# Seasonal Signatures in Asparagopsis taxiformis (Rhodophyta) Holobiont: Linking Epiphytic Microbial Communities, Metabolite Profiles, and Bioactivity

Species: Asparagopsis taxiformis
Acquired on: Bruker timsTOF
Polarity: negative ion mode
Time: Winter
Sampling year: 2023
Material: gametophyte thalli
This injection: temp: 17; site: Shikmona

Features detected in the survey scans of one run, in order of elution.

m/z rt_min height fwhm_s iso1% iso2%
334.726 11.11 2.0e3 14 - -
332.729 11.11 1.9e3 22 - -
290.776 11.11 1.7e3 32 - -
101.924 11.11 1.6e3 22 - -
302.988 11.13 6.2e3 11 - -
254.987 11.13 3.7e3 11 - -
778.485 11.13 3.1e3 27 46 -
838.506 11.13 3.0e3 25 57 -
665.537 11.13 1.5e3 21 - -
736.530 11.13 1.5e3 16 - -
654.604 11.13 1.4e3 24 - -
277.183 11.13 1.3e3 31 - -
300.992 11.13 1.2e3 7 - -
353.343 11.16 7.0e3 11 24 -
158.939 11.16 6.6e3 46 - -
564.344 11.16 6.2e3 6 - -
100.926 11.16 6.2e3 31 - -
798.557 11.16 5.5e3 24 78 37
691.580 11.16 4.1e3 80 35 -
824.490 11.16 2.6e3 30 52 -
814.461 11.16 2.2e3 27 - -
282.982 11.16 1.5e3 6 - -
759.618 11.18 3.0e3 73 - -
343.020 11.18 2.9e3 7 - -
114.949 11.18 2.7e3 47 - -
196.843 11.18 2.3e3 53 - -
127.001 11.18 1.9e3 81 - -
239.094 11.18 1.3e3 30 - -
364.322 11.20 4.1e3 5 - -
735.527 11.20 2.3e3 76 - -
132.924 11.20 1.4e3 30 - -
236.106 11.20 1.3e3 19 - -
709.408 11.22 2.0e3 7 - -
806.513 11.22 1.4e3 24 - -
813.573 11.25 1.5e3 12 - -
483.348 11.27 6.1e3 8 - -
866.534 11.27 1.5e3 29 - -
326.271 11.30 6.0e3 11 - -
563.432 11.30 2.2e3 10 - -
345.016 11.30 1.9e3 9 - -
560.279 11.30 1.7e3 6 - -
708.253 11.30 1.6e3 9 - -
852.517 11.30 1.5e3 24 - -
496.282 11.32 6.6e3 11 34 -
405.037 11.32 4.9e3 11 - -
556.301 11.32 4.6e3 12 35 -
391.021 11.32 4.4e3 11 - -
305.004 11.32 2.6e3 11 - -
536.295 11.32 2.5e3 10 - -
703.302 11.32 1.3e3 7 - -
298.239 11.37 2.1e3 5 - -
864.521 11.39 6.1e3 27 56 -
850.506 11.39 6.0e3 22 52 -
218.853 11.40 1.2e3 10 - -
505.390 11.42 6.1e3 7 42 -
491.374 11.42 5.3e3 7 32 -
497.340 11.44 6.2e3 7 34 48
483.325 11.44 3.8e3 6 - -
674.287 11.44 2.3e3 14 - -
734.309 11.44 1.2e3 7 - -
316.740 11.44 1.1e3 9 - -
804.501 11.46 5.2e3 30 51 -
720.296 11.46 3.8e3 10 - -
840.477 11.49 5.7e3 31 53 46
695.428 11.51 2.0e3 12 - -
217.854 11.52 3.0e3 43 - -
197.902 11.52 1.4e3 6 - -
199.897 11.56 2.0e3 34 - -
196.902 11.58 6.8e3 76 - -
176.950 11.58 2.8e3 21 - -
237.916 11.58 2.3e3 22 - -
922.437 11.58 2.0e3 38 59 -
376.856 11.58 1.8e3 7 - -
174.887 11.60 5.0e3 20 - -
234.920 11.60 1.8e3 17 - -
378.852 11.60 1.5e3 11 - -
318.885 11.63 4.3e3 13 - -
240.908 11.63 3.2e3 22 - -
239.912 11.63 1.7e3 14 - -
156.944 11.63 1.6e3 15 - -
298.879 11.65 1.9e3 13 - -
338.761 11.65 1.2e3 9 - -
119.924 11.67 4.3e3 12 - -
511.182 11.67 3.3e3 15 47 -
420.972 11.67 1.9e3 12 - -
201.893 11.70 5.1e3 14 - -
416.815 11.70 4.6e3 15 - -
137.892 11.70 4.3e3 20 - -
418.811 11.70 3.6e3 14 34 -
320.881 11.70 3.0e3 13 - -
360.839 11.70 2.5e3 11 - -
202.891 11.70 2.3e3 12 - -
280.867 11.70 2.2e3 9 - -
176.885 11.70 1.8e3 17 - -
300.875 11.70 1.8e3 12 - -
174.954 11.70 1.7e3 15 - -
358.844 11.70 1.6e3 15 - -
382.841 11.70 1.5e3 11 - -
691.288 11.70 1.3e3 14 - -
178.945 11.72 6.4e3 16 - -
